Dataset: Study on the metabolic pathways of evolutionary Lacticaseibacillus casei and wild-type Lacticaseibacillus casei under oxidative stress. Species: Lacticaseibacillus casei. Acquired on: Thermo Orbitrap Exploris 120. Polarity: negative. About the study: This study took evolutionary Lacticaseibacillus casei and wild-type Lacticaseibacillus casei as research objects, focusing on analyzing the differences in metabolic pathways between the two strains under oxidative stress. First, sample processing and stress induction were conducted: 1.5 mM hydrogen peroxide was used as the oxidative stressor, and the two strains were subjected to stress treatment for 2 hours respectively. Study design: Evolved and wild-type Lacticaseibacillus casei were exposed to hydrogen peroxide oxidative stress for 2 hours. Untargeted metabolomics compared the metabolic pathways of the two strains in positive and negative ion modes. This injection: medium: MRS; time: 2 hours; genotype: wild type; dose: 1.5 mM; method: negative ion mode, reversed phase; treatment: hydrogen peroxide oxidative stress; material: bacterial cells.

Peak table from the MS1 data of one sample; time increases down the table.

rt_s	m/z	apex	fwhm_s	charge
198	852.8621	4.9e5	2	2
198	567.2406	4.4e5	3	-
198	600.2645	4.1e5	3	-
198	667.3424	2.3e6	2	1
198	343.1985	1.5e6	3	1
198	314.2086	1.4e6	2	1
198	738.3796	1.3e6	2	1
198	448.2299	1.3e6	3	-
198	716.3487	7.9e5	2	1
198	667.3057	7.8e5	3	-
198	754.3394	7.7e5	3	1
198	438.2357	7.0e5	3	-
198	867.4236	5.5e5	2	1
198	622.3206	5.4e5	3	-
198	403.1723	5.3e5	2	-
198	566.2588	4.6e5	4	-
198	315.0656	4.4e5	2	-
198	451.1471	2.1e6	4	1
198	741.3420	1.5e6	2	1
198	683.3709	1.3e6	3	1
198	216.0877	1.1e6	2	-
198	801.8937	6.2e5	2	2
198	350.1720	5.3e5	2	-
198	837.3714	5.2e5	3	-
198	989.5080	5.0e5	3	1
198	230.1147	4.9e5	2	-
198	627.2631	4.2e5	2	-
199	440.2515	2.1e6	3	1
199	722.3005	1.3e6	2	1
199	455.0974	9.3e5	3	-
199	571.2737	6.8e5	3	-
199	901.4033	6.2e5	2	1
199	771.3723	5.6e5	2	1
199	429.1990	5.5e5	3	-
199	796.3851	5.4e5	2	1
199	698.2525	4.5e5	3	-
199	745.3285	4.2e5	2	-
199	293.1144	3.0e6	2	1
199	381.1778	2.7e6	2	1
199	862.4434	2.6e6	2	1
199	342.1669	1.5e6	2	1
199	240.1354	9.9e5	2	-
199	995.9546	7.6e5	2	2
199	517.2419	5.8e5	2	-
199	215.1037	5.8e5	2	-
199	717.8362	5.6e5	2	2
199	528.2317	4.9e5	5	-
199	341.1464	4.7e5	2	-
199	213.0882	4.5e5	2	-
199	442.1942	4.4e5	3	-
199	425.2046	2.6e6	2	1
199	452.2152	2.5e6	2	-
199	456.2100	8.4e5	4	-
199	290.1149	6.3e5	2	-
199	836.8688	6.0e5	3	1
199	399.2248	5.1e5	4	-
199	358.1620	4.9e5	3	-
199	444.2461	4.7e5	5	-
200	370.1619	3.1e6	2	-
200	624.3366	1.9e6	2	1
200	322.1539	1.4e6	2	1
200	447.2250	9.9e5	2	-
200	740.3585	8.4e5	2	-
200	714.3306	7.6e5	2	-
200	689.2908	6.2e5	2	-
200	853.4086	5.7e5	2	1
200	452.2500	4.9e5	2	1
200	298.1409	3.0e6	2	1
200	810.4012	1.0e6	2	1
200	334.1177	5.0e5	2	-
200	546.7347	2.4e6	2	-
200	243.1714	1.3e6	2	-
200	322.1145	1.3e6	2	-
200	314.1358	9.0e5	4	-
200	786.4010	7.9e5	2	1
200	651.2553	7.2e5	2	1
200	573.3258	6.2e5	2	-
200	371.1561	6.1e5	2	-
200	499.2031	5.9e5	3	-
200	433.1363	5.4e5	2	-
200	709.3527	4.9e5	2	-
200	75.7069	4.2e5	2	-
200	324.1569	3.1e6	2	1
200	547.2296	1.5e6	3	2
200	284.1253	1.4e6	2	-
200	611.2677	8.6e5	2	1
200	739.3633	7.9e5	4	-
200	324.1929	5.5e5	3	-
200	235.1089	5.1e5	2	-
201	252.0878	1.4e6	2	-
201	356.1463	1.4e6	2	1
201	553.2628	7.0e5	3	-
201	612.2998	6.6e5	3	-
201	449.2042	6.5e5	6	-
201	470.1904	5.1e5	3	-
201	426.1986	4.1e5	4	-
201	260.1041	2.9e6	2	1
201	802.9068	1.1e6	2	2
201	655.3423	8.0e5	2	-
201	539.2839	7.4e5	2	-
201	287.1250	6.3e5	3	-
201	606.3256	4.8e5	2	-
201	461.1888	4.8e5	12	-
201	744.3401	3.4e6	2	1
201	693.3219	1.9e6	3	1
201	509.2730	1.5e6	2	1
201	596.2692	1.4e6	3	1
201	869.4391	1.2e6	2	1
201	551.3201	7.3e5	2	1
201	293.1508	7.2e5	2	-
201	187.0725	7.2e5	2	-
201	230.1146	5.2e5	1	-
201	487.2406	5.0e5	8	-
202	330.2035	3.1e6	3	1
202	175.0613	9.7e5	2	-
202	325.1195	9.0e5	2	-
202	528.2671	5.5e5	3	-
202	388.1511	4.9e5	2	-
202	445.2305	4.4e5	13	-
202	632.2691	3.2e6	2	1
202	271.1664	1.8e6	10	1
202	804.3540	1.0e6	3	1
202	433.2107	1.0e6	3	-
202	299.1151	9.6e5	2	1
202	557.2945	7.7e5	2	-
202	919.9194	7.2e5	3	2
202	509.2378	5.5e5	3	-
202	769.8490	5.5e5	3	1
202	350.1721	4.8e5	3	-
202	816.3918	4.4e5	2	1
202	834.3908	4.2e5	2	-
202	443.1784	3.2e6	3	1
202	696.3950	4.8e5	2	-
202	274.1199	4.5e5	2	-
202	82.2667	4.5e5	2	-
202	618.2993	4.3e5	2	-
202	835.4302	4.1e5	5	2
202	555.3157	2.2e6	2	1
202	911.9204	8.2e5	3	2
202	486.2569	6.9e5	7	1
202	721.3895	5.8e5	2	-
202	498.2940	5.5e5	2	-
203	316.1879	2.8e6	6	1
203	610.2848	2.3e6	2	1
203	866.3908	2.0e6	2	1
203	342.1669	1.8e6	2	1
203	598.3210	1.5e6	2	1
203	401.2405	1.4e6	2	1
203	491.2180	8.5e5	2	-
203	405.2244	6.4e5	2	-
203	872.9173	6.3e5	2	2
203	573.2671	4.1e5	4	-
203	553.2309	3.3e6	4	1
203	805.4220	1.9e6	2	1
203	922.4280	1.2e6	2	1
203	678.2984	9.0e5	2	2
203	637.3568	7.9e5	2	1
203	738.3252	5.4e5	2	-
203	834.9235	5.3e5	3	-
203	492.2234	4.7e5	3	1
203	863.7818	4.6e5	4	-
203	332.1254	4.2e5	2	-
203	726.3798	1.8e6	2	1
203	778.4111	1.5e6	2	1
203	400.2200	4.3e5	3	-
204	355.1622	3.2e6	3	1
204	733.3166	2.5e6	3	1
204	682.3407	2.2e6	2	1
204	545.2831	2.2e6	3	1
204	770.3716	1.9e6	3	-
204	697.3169	1.8e6	2	1
204	312.1566	1.4e6	2	1
204	545.2377	1.3e6	2	1
204	771.3519	1.1e6	2	1
204	227.1402	9.4e5	2	-
204	826.3969	8.3e5	5	1
204	575.2836	5.7e5	2	-
204	378.2034	5.2e5	2	-
204	558.2780	5.0e5	2	-
204	895.3854	4.7e5	2	2
204	447.1889	4.4e5	7	-
204	592.2659	2.1e6	2	1
204	344.1826	1.9e6	6	1
204	415.2199	9.1e5	9	1
204	263.1405	7.1e5	2	-
204	535.2885	4.9e5	3	-
204	475.2571	4.6e5	3	-
204	956.4497	4.3e5	2	1
204	739.3273	4.3e5	4	-
204	373.2092	4.2e5	5	-
204	887.4277	3.3e6	2	1
204	720.3037	2.2e6	2	-
204	189.0769	1.3e6	2	-
204	401.2044	1.1e6	4	1
204	711.3328	1.0e6	2	1
204	812.4411	7.0e5	3	1
204	537.3045	5.6e5	2	-
204	685.3527	4.4e5	2	-
204	300.1930	3.3e6	3	1
204	358.1983	2.2e6	5	1
204	223.1089	9.0e5	2	-
204	843.8134	8.3e5	2	2
204	465.1990	8.1e5	3	1
204	374.1568	6.8e5	2	-
204	303.1199	6.1e5	3	-
204	669.3115	5.7e5	2	-
204	657.3224	5.4e5	2	-
204	336.1696	4.9e5	2	-
204	181.0619	4.8e5	2	-
204	419.2075	4.8e5	2	-
205	640.3314	3.0e6	2	1
205	567.2784	9.5e5	3	-
205	631.3108	7.8e5	2	1
205	656.3253	7.3e5	4	-
205	388.1722	6.9e5	2	-
205	774.3913	5.7e5	3	1
205	514.2160	5.2e5	3	-
205	548.1998	5.0e5	3	-
205	794.8433	4.5e5	2	2
205	665.3636	2.0e6	2	1
205	441.1996	1.5e6	3	1
205	962.4548	7.5e5	3	2
205	413.1680	6.5e5	5	-
205	702.3324	5.2e5	2	-
205	334.1773	4.6e5	2	-
205	389.1457	4.4e5	3	-
205	541.2280	4.3e5	3	-
205	608.3416	2.5e6	2	1
205	188.0929	1.9e6	2	-
205	690.3103	1.8e6	2	1
205	854.4275	1.7e6	3	1
205	769.3747	1.5e6	3	-
205	243.1715	1.2e6	3	1
205	811.4218	1.0e6	2	-
205	893.4393	9.7e5	2	-
205	178.0510	8.5e5	4	-
205	741.3782	7.5e5	2	1
205	473.2256	7.0e5	4	-
205	324.1569	5.9e5	3	-
205	630.3004	5.6e5	2	-
205	565.2639	5.5e5	2	-
205	79.3135	4.4e5	2	-
205	808.3905	4.4e5	4	2
205	387.2248	4.2e5	5	-
205	318.1462	4.1e5	3	-
205	527.2836	3.3e6	3	1
205	779.8801	3.0e6	3	2
205	568.2611	1.0e6	2	1
205	272.1042	7.2e5	2	-
205	413.2041	6.5e5	3	-
205	544.2811	6.4e5	2	-
206	655.3426	2.1e6	2	1
206	298.0933	2.0e6	4	1
206	490.1945	3.1e6	2	1
206	425.2042	3.0e6	2	1
206	328.2243	1.6e6	3	1
206	648.3141	9.1e5	2	1
206	300.1356	4.8e5	2	-
206	843.3376	4.2e5	2	-
206	369.1779	2.0e6	3	1
206	401.2405	8.1e5	3	-
206	760.3348	7.9e5	2	1
206	664.2956	6.8e5	2	1
206	582.2537	4.5e5	2	-
206	459.2461	4.2e5	5	-
207	633.2717	1.2e6	2	1
207	698.3369	1.1e6	2	-
207	468.2470	5.2e5	2	-
207	721.3891	5.1e5	2	-
207	421.1366	4.9e5	2	-
207	944.4501	4.9e5	3	1
207	800.8915	4.8e5	3	2
207	459.2102	4.5e5	3	-
207	312.1566	2.2e6	2	1
207	403.1620	6.4e5	2	-
207	230.1034	5.8e5	2	-
207	301.1405	5.1e5	2	-
207	261.1245	2.4e6	3	1
207	427.1838	1.7e6	3	1
207	819.4379	1.6e6	2	1
207	429.2356	9.4e5	4	1
207	314.1148	9.2e5	2	-
207	342.1194	6.5e5	3	-
207	330.1098	6.0e5	2	1
207	348.1332	5.3e5	2	-
207	383.1935	5.0e5	3	-
207	954.4587	4.5e5	2	2
207	300.1566	4.2e5	2	-
207	649.7877	2.5e6	2	2
207	770.4068	1.9e6	3	1
207	280.1191	1.5e6	3	1
207	541.2995	1.5e6	3	1
207	638.2812	1.2e6	2	1
207	724.3169	8.9e5	2	1
207	173.0932	8.3e5	2	-
207	350.1721	7.0e5	3	-
207	659.3085	6.9e5	2	1
207	389.1832	6.7e5	2	-
207	478.2416	6.3e5	3	-
207	699.3620	5.2e5	2	1
207	220.0616	4.8e5	2	-
207	604.2379	4.3e5	2	-
208	190.0874	1.3e6	3	1
208	754.4119	1.2e6	2	1
208	440.2517	1.2e6	3	1
208	172.0769	1.0e6	2	-
208	454.2673	9.7e5	5	1
208	480.2830	8.0e5	2	1
208	686.3665	7.2e5	2	1
208	564.2314	5.3e5	4	-
208	397.2457	2.9e6	3	1
208	215.1038	1.7e6	2	1
208	304.1040	1.4e6	7	-
208	229.1195	1.2e6	5	1
208	399.1886	1.0e6	3	1
208	287.1250	7.6e5	9	-
208	646.2563	6.3e5	2	1
208	606.7637	6.3e5	2	2
208	518.2621	6.2e5	2	-
208	388.1724	4.8e5	3	-
208	327.1351	4.3e5	2	-
208	585.2676	4.2e5	2	1
208	627.2991	4.2e5	4	-
208	259.1300	2.8e6	2	1
208	501.2566	9.0e5	4	-
208	334.1175	6.9e5	4	-
208	302.1513	5.8e5	2	-
208	519.2669	5.2e5	4	-
208	247.0725	4.7e5	3	-
208	427.2563	4.4e5	4	-
208	243.0988	4.3e5	4	-
209	511.2889	3.3e6	2	1
209	525.3046	1.2e6	2	1
209	525.2321	5.8e5	3	-
209	715.2788	2.6e6	2	1
209	691.3426	1.7e6	2	1
209	243.1716	1.0e6	2	-
209	479.2151	7.5e5	3	1
209	413.2405	6.1e5	4	-
209	645.2748	5.8e5	2	-
209	300.0991	1.8e6	2	1
209	567.2788	1.5e6	2	1
209	197.0932	9.1e5	2	-
209	588.7458	7.2e5	2	2
209	633.2906	5.4e5	2	1
209	358.1772	4.9e5	3	-
209	364.1879	4.8e5	4	-
209	275.1038	1.4e6	2	1
209	772.3805	1.3e6	2	2
209	844.4345	7.1e5	2	1
209	225.0407	5.4e5	2	-
209	882.3556	5.2e5	3	1
210	483.2464	2.9e6	1	1
210	305.0702	2.8e6	2	1
210	169.9918	2.1e6	2	-
210	202.0722	1.3e6	3	-
210	342.1670	1.1e6	2	1
210	197.1297	6.0e5	2	-
210	279.0931	4.6e5	2	-
210	578.2472	4.3e5	3	-
210	721.3172	2.6e6	3	1
210	207.0300	2.4e6	2	1
210	634.2564	2.0e6	4	1
210	277.0962	1.2e6	2	-
210	126.0019	8.5e5	2	-
210	642.3484	4.3e5	3	-
210	356.0988	1.3e6	2	1
210	915.4239	8.3e5	3	1
210	770.3589	7.7e5	2	-
210	508.2413	7.1e5	3	-
210	502.2681	5.5e5	2	-
210	455.2513	4.6e5	6	-
211	173.0933	1.4e6	2	-
211	130.0874	1.2e6	2	-
211	542.2473	7.8e5	2	1
211	721.3543	5.9e5	2	-
211	491.1787	5.8e5	3	-
211	443.2518	4.4e5	2	-
211	858.4013	3.1e6	3	1
211	320.1618	1.9e6	2	1
211	439.2204	1.3e6	2	1
211	300.1356	8.7e5	4	-
211	427.2197	7.8e5	3	1
211	565.2632	7.3e5	2	1
211	482.2987	7.1e5	2	-
211	326.1724	2.4e6	2	1
211	328.2244	1.8e6	2	1
211	362.1490	8.9e5	2	1
211	75.8203	6.8e5	2	-
211	334.1775	6.5e5	2	-
211	492.2575	6.1e5	3	1
211	406.1388	5.9e5	2	-
211	448.2311	5.8e5	3	-
211	364.2011	5.6e5	2	-
211	535.2409	4.9e5	2	-
211	705.3948	4.3e5	3	1
211	520.2502	4.3e5	3	1
211	674.3161	1.8e6	2	1
212	892.4547	2.2e6	3	2
212	178.0511	1.4e6	2	-
